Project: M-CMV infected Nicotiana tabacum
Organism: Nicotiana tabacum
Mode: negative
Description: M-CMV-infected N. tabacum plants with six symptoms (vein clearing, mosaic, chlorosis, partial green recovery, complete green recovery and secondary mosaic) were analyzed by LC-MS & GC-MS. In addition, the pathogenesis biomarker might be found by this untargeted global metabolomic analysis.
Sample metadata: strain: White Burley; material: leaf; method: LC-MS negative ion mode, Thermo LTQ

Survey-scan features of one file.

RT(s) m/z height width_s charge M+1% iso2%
308 466.6 1.3e3 2 - - -
308 391.7 8.9e2 5 - - -
308 110.1 8.0e2 13 - - -
308 728.6 7.8e2 9 - - -
308 322.2 3.0e3 3 - - -
308 358.7 2.3e3 3 - - -
308 561.4 1.4e3 5 - - -
308 585.4 1.2e3 3 - - -
308 822.4 1.2e3 7 - - -
308 928.4 1.2e3 4 - - -
308 625.0 1.1e3 8 - - -
308 508.7 1.1e3 2 - - -
308 543.4 1.1e3 27 - - -
308 390.5 8.3e2 4 - - -
308 712.7 8.1e2 3 - - -
308 857.6 7.6e2 4 - - -
309 206.2 3.4e3 2 - - -
309 399.2 2.5e3 5 - - -
309 377.2 1.6e3 3 - - -
309 400.4 1.5e3 14 - - -
309 428.7 1.5e3 7 - - -
309 673.7 9.1e2 5 - - -
309 659.5 9.1e2 5 - - -
309 669.5 8.1e2 4 - - -
309 867.5 7.3e2 5 - - -
309 699.2 5.3e3 4 - - -
309 288.2 4.3e3 2 - - -
309 619.1 4.2e3 3 1 34 -
309 339.2 3.2e3 4 - - -
309 621.1 3.1e3 2 1 37 -
309 480.6 1.3e3 5 - - -
309 694.8 1.2e3 6 - - -
309 719.6 1.0e3 8 - - -
309 655.4 8.1e2 4 - - -
309 625.5 8.1e2 8 - - -
309 443.2 2.3e3 6 - - -
309 634.8 2.2e3 4 - - -
309 421.3 1.7e3 3 1 41 -
309 701.1 9.4e2 4 - - -
309 478.7 9.2e2 4 - - -
